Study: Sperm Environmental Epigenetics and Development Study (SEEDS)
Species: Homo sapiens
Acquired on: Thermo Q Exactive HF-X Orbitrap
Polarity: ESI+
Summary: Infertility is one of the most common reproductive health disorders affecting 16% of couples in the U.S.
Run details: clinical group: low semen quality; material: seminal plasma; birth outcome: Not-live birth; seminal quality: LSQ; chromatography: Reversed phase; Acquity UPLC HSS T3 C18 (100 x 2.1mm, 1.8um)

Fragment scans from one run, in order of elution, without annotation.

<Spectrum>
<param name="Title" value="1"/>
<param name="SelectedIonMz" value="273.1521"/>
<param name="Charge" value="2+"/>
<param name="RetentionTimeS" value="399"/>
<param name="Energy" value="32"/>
<moz>55.0542 68.7238 72.9378 79.0536 81.0699 95.8429 99.0802 110.0716 156.0768 167.0914 172.3491 178.0636 185.0964 195.0872 202.9112 213.0969 215.1096 216.8902 218.8674 220.8842 230.9052 232.1381 240.8914 241.1465 246.1427 255.1426 255.6435 258.9012 264.1472 264.6504 292.1561 297.1830 315.1956 429.2128 459.9155 537.6068</moz>
<int>10 8 7 12 100 8 64 88 63 20 8 11 10 23 43 43 17 13 23 16 16 24 17 11 17 75 28 86 87 29 13 13 31 41 8 8</int>
</Spectrum>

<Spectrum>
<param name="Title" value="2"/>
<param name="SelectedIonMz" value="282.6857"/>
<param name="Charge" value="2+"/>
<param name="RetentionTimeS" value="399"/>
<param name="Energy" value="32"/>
<moz>81.0699 84.0807 99.0802 107.0106 110.0714 156.0765 167.0918 175.1196 187.1116 190.6380 195.0875 207.1368 213.0986 215.6364 223.0944 223.1364 224.0983 224.6315 230.1155 236.1653 239.1470 250.6739 253.8789 256.1526 264.1595 264.6616 265.1576 267.0021 268.9834 273.6776 282.6855 285.0107 288.2010 300.0619 301.0579 315.1980</moz>
<int>6 4 4 4 14 14 4 2 2 3 5 3 17 2 100 3 11 2 2 5 4 4 3 5 4 4 12 2 3 10 13 11 5 16 11 3</int>
</Spectrum>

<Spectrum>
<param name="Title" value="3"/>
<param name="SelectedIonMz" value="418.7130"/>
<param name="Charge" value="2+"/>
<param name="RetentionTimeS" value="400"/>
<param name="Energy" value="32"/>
<moz>70.0652 72.0814 84.0450 84.0811 86.0966 88.0392 110.0715 124.2609 129.1023 136.0761 165.0564 182.0831 255.7631 296.6673 305.1702 314.1776 328.1754 400.8772 409.7308 410.2155 418.7139 518.2735</moz>
<int>14 12 31 38 23 12 91 13 23 70 20 25 13 20 23 36 18 13 30 27 100 15</int>
</Spectrum>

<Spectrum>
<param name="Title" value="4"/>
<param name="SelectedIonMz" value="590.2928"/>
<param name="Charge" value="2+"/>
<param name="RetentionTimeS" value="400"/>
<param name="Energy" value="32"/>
<moz>84.0445 84.0809 86.0966 101.0710 110.0717 129.1024 130.1053 222.1236 239.1509 240.1345 245.1125 262.1396 362.2321 390.2263 473.2643 491.2751 492.2780 519.2721 537.2811 546.2929 562.3129 581.2880 581.7813 582.2825 590.2938 634.2983 635.3007 691.3186 692.3249 762.3914 763.3960 790.3887 791.3886 890.4488 918.4480 919.4451</moz>
<int>15 33 4 10 8 68 3 3 6 14 3 12 3 6 4 31 5 4 7 2 6 8 8 3 100 14 3 12 3 11 3 14 5 4 13 5</int>
</Spectrum>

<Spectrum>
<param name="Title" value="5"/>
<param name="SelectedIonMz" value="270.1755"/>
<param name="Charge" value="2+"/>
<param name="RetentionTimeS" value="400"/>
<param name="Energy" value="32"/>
<moz>50.3636 53.5402 56.4728 64.8452 76.0395 81.0695 83.0852 84.0804 114.1031 124.0227 127.0564 129.1389 138.7613 214.1564 223.1582 223.9476 236.1527 236.6553 245.1555 256.9094 276.1990 335.2422 410.2694</moz>
<int>26 28 21 23 43 44 31 44 52 26 25 49 21 35 41 29 95 53 100 25 31 29 51</int>
</Spectrum>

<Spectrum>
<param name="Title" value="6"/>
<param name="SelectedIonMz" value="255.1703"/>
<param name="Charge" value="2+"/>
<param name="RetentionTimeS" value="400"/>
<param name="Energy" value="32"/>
<moz>55.0547 69.0700 70.0654 81.0700 112.0868 114.1024 145.1237 159.1208 166.1296 167.1167 168.1254 168.6277 174.1256 175.1169 180.1268 181.1152 188.1215 189.1299 190.1212 201.1298 202.1209 207.1438 214.1585 215.1651 215.6674 223.1630 224.1699 224.6703 228.1545 228.6545 237.1598 237.6618 241.0380 246.1654 246.6680 412.2908</moz>
<int>3 4 7 3 7 12 8 7 8 9 22 4 8 3 4 10 13 3 5 4 3 3 5 36 9 9 20 3 10 3 100 26 3 40 10 3</int>
</Spectrum>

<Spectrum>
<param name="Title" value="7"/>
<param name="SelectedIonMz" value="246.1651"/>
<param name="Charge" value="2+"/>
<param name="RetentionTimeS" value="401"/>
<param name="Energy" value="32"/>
<moz>55.0545 69.0699 70.0652 85.0287 112.0868 114.1022 145.1232 159.1202 165.9022 166.1284 167.1173 168.1260 168.9245 174.1263 181.1142 183.9122 185.9281 188.1211 199.9438 201.1294 201.1683 201.9227 203.9371 206.1562 213.9593 214.1580 215.1654 215.6659 217.9533 223.1615 224.1705 228.1570 231.9690 237.1595 237.6601 246.1662</moz>
<int>8 8 18 7 12 20 14 9 6 11 10 14 6 11 10 55 9 15 20 7 7 17 10 7 17 6 42 7 27 19 5 15 11 100 24 26</int>
</Spectrum>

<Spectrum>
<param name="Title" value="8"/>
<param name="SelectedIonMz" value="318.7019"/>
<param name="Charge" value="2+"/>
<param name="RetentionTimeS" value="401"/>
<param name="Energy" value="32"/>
<moz>55.0546 67.0545 79.0542 81.0699 84.0447 84.0810 91.0542 93.0703 95.0853 105.0701 107.0857 110.0715 119.0852 129.1022 130.0872 133.1012 136.0871 147.1153 156.0771 159.1169 221.1039 249.0981 266.1614 267.1086 275.2008 279.6699 284.1719 285.1741 289.2163 291.6825 292.1794 299.2024 300.6912 301.1924 309.6961 310.1967</moz>
<int>5 6 5 11 7 33 9 8 8 10 6 100 10 18 8 6 11 21 30 9 6 6 24 6 14 5 45 5 5 24 15 9 97 36 53 20</int>
</Spectrum>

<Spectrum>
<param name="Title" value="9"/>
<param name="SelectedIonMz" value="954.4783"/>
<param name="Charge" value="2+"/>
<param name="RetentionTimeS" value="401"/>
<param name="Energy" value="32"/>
<moz>167.1537 195.1494 197.1310 213.1598 216.0972 223.1444 224.1488 241.1550 261.1556 295.1415 313.1497 332.1951 336.2282 442.1880 675.3824 747.3605 755.8699 756.3596 768.8805 769.3716 812.4219 923.4577 923.9671 924.4588 932.4788 932.9780 933.4720 1510.7023 1511.6989</moz>
<int>3 5 2 15 3 35 3 12 3 2 2 3 3 2 2 2 12 8 4 2 4 5 5 4 100 88 31 7 5</int>
</Spectrum>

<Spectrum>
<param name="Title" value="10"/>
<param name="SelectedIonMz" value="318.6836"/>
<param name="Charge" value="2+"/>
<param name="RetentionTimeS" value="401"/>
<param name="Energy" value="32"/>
<moz>55.0547 67.0545 79.0544 81.0703 84.0444 84.0809 91.0541 93.0697 95.0859 105.0702 107.0856 110.0715 119.0856 129.1024 130.0879 133.1009 136.0876 147.1154 156.0772 159.1170 221.1033 249.0918 266.1620 267.1075 275.2015 284.1722 289.2173 291.6832 292.1713 299.1998 300.6912 301.1935 309.6962 310.1978 318.6849 426.2737</moz>
<int>5 5 6 9 6 32 9 7 10 11 6 100 11 17 7 6 11 19 33 8 5 7 21 7 12 41 6 26 13 11 95 30 60 22 8 5</int>
</Spectrum>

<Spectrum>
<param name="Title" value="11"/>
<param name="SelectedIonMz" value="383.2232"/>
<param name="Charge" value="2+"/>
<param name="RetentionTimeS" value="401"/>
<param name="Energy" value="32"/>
<moz>69.0702 81.0699 84.0442 84.0809 93.0701 95.0856 99.0803 102.0551 105.0698 110.0716 119.0856 129.1019 130.0504 136.0897 145.1009 147.1168 148.0606 156.0767 183.1154 201.1259 207.1116 248.1466 249.1358 266.1605 275.1993 276.1548 299.2002 325.1656 344.1910 365.2124 365.7123 374.2169 374.7192 390.6874 413.2121 414.2175</moz>
<int>6 15 20 18 6 7 6 25 9 58 8 18 14 16 5 7 10 6 7 5 12 6 6 16 7 9 10 5 5 35 11 100 33 7 31 6</int>
</Spectrum>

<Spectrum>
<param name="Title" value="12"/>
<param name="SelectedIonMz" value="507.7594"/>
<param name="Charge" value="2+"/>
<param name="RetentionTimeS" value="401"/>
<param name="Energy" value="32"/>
<moz>72.0810 83.0599 84.0445 84.0810 86.0965 88.0390 95.0608 101.0705 102.0549 110.0715 111.0743 114.1035 120.0809 129.1024 136.0763 140.0715 147.1139 156.0774 157.0791 201.1232 213.0887 226.1183 241.0817 259.0942 261.1566 324.1200 332.1927 342.1346 431.2638 443.2710 461.2882 462.2896 463.3264 471.1725 544.3339 584.2574</moz>
<int>18 5 26 19 25 8 7 7 19 100 14 6 8 25 6 7 9 27 6 23 6 7 11 10 11 5 22 7 13 6 42 13 6 11 6 5</int>
</Spectrum>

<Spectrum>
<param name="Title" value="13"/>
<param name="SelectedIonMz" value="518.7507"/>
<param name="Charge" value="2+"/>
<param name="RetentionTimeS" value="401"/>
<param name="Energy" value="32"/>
<moz>72.0810 84.0443 84.0808 85.0288 86.0965 87.0561 98.0967 101.0711 102.0545 110.0715 120.0807 129.0674 129.1027 129.1392 130.0502 130.0868 136.0774 147.0764 156.0770 166.0613 201.1227 235.1204 260.1858 302.7790 320.1610 377.1746 389.1760 471.1708 472.2388 481.3266 501.2556 509.7501 511.9319 512.2505 512.5805 518.7568</moz>
<int>25 31 53 11 30 6 14 7 16 100 36 8 40 9 11 8 17 10 17 7 32 7 51 11 6 9 16 9 8 13 12 9 15 11 16 61</int>
</Spectrum>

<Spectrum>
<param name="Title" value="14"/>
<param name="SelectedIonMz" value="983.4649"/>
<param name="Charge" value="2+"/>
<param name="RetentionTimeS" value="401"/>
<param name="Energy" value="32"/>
<moz>157.0974 167.0818 185.0923 207.1243 216.0974 224.1030 235.1189 242.1154 301.1395 305.1348 311.1354 319.1400 323.1447 329.1452 433.2099 448.2176 504.2197 526.2342 544.2371 553.2613 632.3157 636.3179 817.3992 870.4381 871.4130 871.8918 892.9427 893.4164 915.4219 954.4511 974.4506 974.9466 975.4437 983.4542 1051.5103 1052.5156</moz>
<int>3 2 3 2 2 4 5 2 3 2 3 7 2 3 2 2 2 2 3 2 2 2 4 2 4 2 3 3 2 2 3 4 2 100 9 4</int>
</Spectrum>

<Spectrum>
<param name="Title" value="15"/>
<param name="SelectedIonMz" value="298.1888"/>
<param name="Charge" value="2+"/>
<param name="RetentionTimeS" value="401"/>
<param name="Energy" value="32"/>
<moz>70.0287 81.0703 84.0811 87.0553 93.0698 99.0805 114.1023 191.5432 218.6486 227.6568 236.1631 240.1585 250.6570 260.1371 265.0182 266.0216 280.1695 280.6653 281.0519 282.0510 283.0381 284.0308 289.1806 289.6796 298.1927 300.0622 300.1422 301.0605 320.2264 479.2820 480.2821</moz>
<int>2 17 10 3 3 11 2 2 4 3 7 3 3 3 3 6 9 3 14 20 7 17 9 5 7 100 3 17 3 5 6</int>
</Spectrum>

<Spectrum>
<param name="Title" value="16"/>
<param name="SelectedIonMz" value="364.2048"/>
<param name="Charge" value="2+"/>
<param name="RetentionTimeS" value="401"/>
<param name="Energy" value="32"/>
<moz>56.6629 60.0446 70.0651 84.0443 84.0806 86.0966 87.0551 102.0555 106.0492 110.0716 112.9038 116.0704 130.0496 132.0789 148.0602 175.1184 226.0835 239.1504 290.0377 302.7924 313.1674 320.8412 346.1899 351.5191 355.1973 355.6967 357.5200 357.8606 358.5378 358.8680 364.2028 385.2498 423.6998 484.3157 598.3610 599.3868</moz>
<int>7 12 37 37 33 12 12 38 13 48 8 33 17 11 11 9 9 15 7 12 9 10 12 10 20 10 27 14 29 22 100 15 7 11 10 9</int>
</Spectrum>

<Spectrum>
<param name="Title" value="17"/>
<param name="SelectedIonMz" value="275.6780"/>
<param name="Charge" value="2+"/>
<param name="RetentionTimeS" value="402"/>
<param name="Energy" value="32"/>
<moz>54.6447 55.0544 67.1779 81.0698 84.0811 86.0970 95.0860 99.0813 110.0715 130.0867 156.0772 191.1446 200.6358 213.0990 214.6505 234.1490 235.6728 236.1179 243.0756 243.1543 257.1488 257.6686 258.6772 259.1231 266.1590 266.6723 267.6794 434.2626</moz>
<int>12 23 11 38 100 14 17 19 33 18 20 13 20 20 14 62 47 29 41 55 20 22 62 49 40 26 95 24</int>
</Spectrum>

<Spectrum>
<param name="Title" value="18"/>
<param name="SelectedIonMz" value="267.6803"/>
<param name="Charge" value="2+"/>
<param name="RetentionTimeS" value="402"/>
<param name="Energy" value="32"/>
<moz>55.0546 84.0808 93.0701 120.0813 144.1098 151.1173 165.1149 179.6290 186.6362 191.1492 200.1539 200.6319 201.1342 202.6299 205.6419 209.6399 214.6497 223.6363 226.6669 227.1665 235.6724 236.1182 236.1739 237.6533 244.6783 245.1781 249.6737 258.6752 259.1201 259.1775 267.6806 316.2272 329.2216 345.2562 399.2978 462.2954</moz>
<int>17 37 7 13 7 13 26 11 10 14 21 41 12 7 6 16 12 25 28 9 100 7 31 9 21 5 10 90 6 22 97 6 8 5 9 16</int>
</Spectrum>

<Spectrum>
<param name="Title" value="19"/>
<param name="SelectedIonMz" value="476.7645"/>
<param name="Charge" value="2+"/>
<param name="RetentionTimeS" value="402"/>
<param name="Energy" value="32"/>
<moz>70.0653 72.0807 84.0443 84.0811 86.0965 87.0997 101.0708 110.0716 129.0665 129.1026 143.1179 145.0619 156.0769 171.1133 197.1293 198.0877 201.1279 216.0985 228.1352 240.0973 269.1611 312.1302 382.2467 382.7066 411.2162 420.2234 458.2140 467.7587 468.2512 476.7623 493.2726 510.3043 638.3705 782.4128 839.4321 840.4331</moz>
<int>7 3 11 8 100 4 9 30 3 5 11 4 47 24 3 4 3 5 6 3 12 3 6 3 3 3 3 5 4 22 3 4 4 9 13 4</int>
</Spectrum>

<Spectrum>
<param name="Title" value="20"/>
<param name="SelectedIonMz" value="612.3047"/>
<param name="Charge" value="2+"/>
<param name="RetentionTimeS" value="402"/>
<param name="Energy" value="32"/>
<moz>86.0965 101.0711 110.0715 113.0710 129.1024 132.1021 156.1026 183.1133 201.1237 202.1270 212.1397 229.1180 240.1355 245.1863 251.1490 266.1621 559.7905 603.2999 603.7949 612.3059 658.6828 659.0168 692.0336 692.3674 692.6979 697.7103 698.0416 725.4304 725.6721 734.3991 734.7209 735.0535 735.3859 772.7502 885.4114 984.4785</moz>
<int>100 33 93 12 18 24 6 8 71 6 36 13 20 10 9 7 6 7 7 79 7 6 18 18 7 13 13 7 6 9 40 42 19 6 8 13</int>
</Spectrum>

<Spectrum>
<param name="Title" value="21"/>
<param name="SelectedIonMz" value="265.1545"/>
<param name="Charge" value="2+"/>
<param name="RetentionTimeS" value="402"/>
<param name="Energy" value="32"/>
<moz>69.0699 81.0703 93.0705 110.0715 119.0863 122.0723 145.1023 156.0770 159.1169 161.0966 167.0921 169.1034 173.1335 178.0614 183.1177 187.1114 195.0872 201.1278 202.9861 205.1228 213.0982 214.1038 216.1191 219.1411 220.9958 228.1201 230.1156 242.1539 247.1354 256.1506 256.6530 265.1580 299.1997 317.2090 444.2893 472.2843</moz>
<int>9 5 5 88 6 6 5 81 16 6 15 5 6 9 6 5 28 17 5 5 100 7 16 10 5 5 11 8 6 13 5 19 13 9 6 5</int>
</Spectrum>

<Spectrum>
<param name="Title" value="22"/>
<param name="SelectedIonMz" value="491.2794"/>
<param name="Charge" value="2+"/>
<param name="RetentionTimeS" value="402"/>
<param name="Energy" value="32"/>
<moz>70.0651 72.0808 84.0444 84.0807 85.0484 86.0965 87.1001 88.0396 101.0708 102.0554 110.0715 111.0742 129.1022 132.1024 141.1024 147.0773 156.0768 156.1017 183.1137 201.1235 202.1261 223.1449 229.1186 331.2199 447.3035 474.2495 482.7622 487.0041 491.2827 616.6599 622.3367 686.6906 698.3744 753.4380 754.4342 882.4744</moz>
<int>30 42 86 49 6 100 6 10 32 11 92 8 38 14 8 6 17 8 9 82 14 12 16 15 30 9 26 7 81 10 10 9 8 18 6 8</int>
</Spectrum>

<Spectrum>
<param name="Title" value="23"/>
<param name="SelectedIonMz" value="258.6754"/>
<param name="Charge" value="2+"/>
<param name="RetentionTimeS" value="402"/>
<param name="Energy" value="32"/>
<moz>55.0544 84.0809 93.0696 104.1066 144.1102 151.1180 164.8978 165.1151 179.6287 186.6361 191.1490 191.6517 200.1543 200.6332 205.6403 212.9454 214.6501 218.8690 223.6346 226.6670 227.1678 235.6723 236.1179 236.1738 243.9340 244.6748 244.9274 249.6694 258.6760 298.2161 329.2223 381.2914 399.3052 406.2663 427.2953 462.2989</moz>
<int>12 47 10 15 7 12 10 18 8 11 38 9 14 40 7 8 13 16 16 66 20 95 14 29 10 7 7 26 100 11 8 15 7 6 8 8</int>
</Spectrum>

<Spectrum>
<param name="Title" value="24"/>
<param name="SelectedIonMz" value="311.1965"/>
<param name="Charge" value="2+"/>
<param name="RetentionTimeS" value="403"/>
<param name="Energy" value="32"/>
<moz>69.0696 83.0604 110.0715 156.0778 197.1277 205.1527 213.1479 219.1506 222.1561 226.1585 228.1554 238.1742 247.1810 247.6818 256.1860 256.6841 265.1911 265.6924 279.1886 279.6880 280.1869 288.1936 288.6952 289.2010 296.9175 302.1913 302.6925 311.1981 334.2352 402.3011 420.3131</moz>
<int>2 1 15 2 3 2 2 4 2 2 2 3 8 3 31 12 33 9 20 10 2 75 23 2 2 11 4 100 2 2 2</int>
</Spectrum>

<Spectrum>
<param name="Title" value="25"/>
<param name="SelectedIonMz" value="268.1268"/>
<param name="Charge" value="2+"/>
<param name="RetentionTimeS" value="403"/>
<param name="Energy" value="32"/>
<moz>55.0546 84.0807 93.0697 144.1092 151.1175 165.1150 165.6165 179.6285 186.6363 191.1484 200.1545 200.6325 201.1339 202.6307 205.6422 209.6383 210.1409 214.6503 223.6360 224.1360 226.6674 227.1666 235.6724 236.1729 236.6754 237.6525 244.6767 245.1808 249.6687 258.6753 259.1764 316.2275 329.2193 399.2995 427.2965 462.2981</moz>
<int>15 34 6 10 14 23 5 11 11 13 17 47 13 6 8 19 6 11 25 7 25 8 100 30 5 11 21 7 12 82 24 5 8 9 6 14</int>
</Spectrum>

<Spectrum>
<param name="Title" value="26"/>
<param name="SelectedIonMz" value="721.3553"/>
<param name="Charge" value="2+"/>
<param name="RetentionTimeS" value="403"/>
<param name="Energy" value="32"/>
<moz>101.0710 102.0554 110.0715 120.0814 129.0675 129.1025 136.0760 147.0764 156.0765 159.0773 167.0846 185.0927 185.1650 201.1251 223.1085 224.1035 231.0974 240.1348 319.1426 676.0887 676.3343 692.8409 693.0956 693.3467 699.3484 699.6007 699.8572 706.1046 706.3480 712.8323 717.0893 717.3577 721.3488 804.0931 804.4058 815.3756</moz>
<int>19 10 97 33 9 84 47 12 20 9 8 9 11 9 10 13 9 13 12 17 19 56 74 48 10 15 10 10 10 33 12 16 100 12 9 9</int>
</Spectrum>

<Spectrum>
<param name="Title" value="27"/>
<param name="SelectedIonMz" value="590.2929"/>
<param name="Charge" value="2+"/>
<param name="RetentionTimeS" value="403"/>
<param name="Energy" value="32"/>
<moz>84.0444 84.0809 86.0964 101.0711 110.0715 120.0808 129.0666 129.1023 136.0759 145.0606 157.0974 185.0926 186.0893 195.1170 222.1252 235.1175 240.1356 319.1408 420.2420 420.7396 491.2756 520.0095 520.2599 585.9008 586.0963 590.2949 691.3245 692.6750 693.0108 693.3482 693.8815 694.3704 790.3923 867.4705 918.4430 990.4790</moz>
<int>35 63 28 19 66 34 7 100 21 8 13 10 8 8 8 12 21 9 16 10 16 16 11 7 9 64 9 11 27 36 11 7 7 7 8 10</int>
</Spectrum>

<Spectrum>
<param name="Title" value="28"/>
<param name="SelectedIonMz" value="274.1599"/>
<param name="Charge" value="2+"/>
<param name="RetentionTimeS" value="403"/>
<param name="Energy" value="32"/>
<moz>69.0700 81.0701 83.0858 84.0821 93.0697 99.0808 110.0716 121.0285 156.0776 167.0344 178.0566 195.0871 213.0982 214.1035 216.1205 219.1449 222.6482 224.1392 230.1180 233.1487 235.1257 242.1519 255.6438 256.1486 259.9035 264.6520 265.1542 265.6610 276.1612 299.2007 316.2049 317.2096 419.2290 430.2169 431.2211 444.2848</moz>
<int>14 44 12 10 13 23 90 17 75 15 11 16 100 11 18 13 10 12 12 34 10 38 11 46 14 13 81 16 11 10 11 14 34 10 14 16</int>
</Spectrum>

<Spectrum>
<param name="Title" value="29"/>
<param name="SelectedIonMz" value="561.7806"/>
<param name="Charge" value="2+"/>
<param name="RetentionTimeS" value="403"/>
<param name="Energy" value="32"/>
<moz>88.0394 98.0965 110.0715 113.0711 114.0549 115.0868 129.1021 141.0658 152.0709 156.0770 187.1086 195.1140 212.1395 213.1208 239.1515 240.1342 241.1307 251.1401 267.1081 335.1700 496.7439 531.7479 532.2673 540.2579 553.2660 561.7811 647.2974 669.3316 670.3349 746.3707 784.3589 785.3621 883.4285 884.4373 893.4196 967.4906</moz>
<int>4 5 38 22 9 4 4 6 7 38 7 10 67 7 9 37 8 5 5 4 6 9 20 7 11 100 4 28 7 5 22 6 32 11 6 5</int>
</Spectrum>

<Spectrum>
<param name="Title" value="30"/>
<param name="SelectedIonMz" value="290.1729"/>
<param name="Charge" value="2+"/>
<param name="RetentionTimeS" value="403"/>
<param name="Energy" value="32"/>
<moz>67.0544 81.0698 83.0852 84.0425 84.0809 93.0702 99.0802 110.0714 114.1016 156.0761 186.1071 193.1152 203.8833 216.1192 218.8674 226.6593 233.1475 233.6489 235.6563 236.1644 240.6558 242.1516 242.6550 247.1467 249.6622 256.1492 256.6516 262.6514 264.1603 265.1549 265.6559 271.6600 272.6710 280.6706 281.6795 419.2297</moz>
<int>8 25 13 8 16 17 14 26 7 7 9 8 8 8 13 8 54 8 7 16 20 73 20 11 15 70 19 11 35 100 29 9 17 8 28 18</int>
</Spectrum>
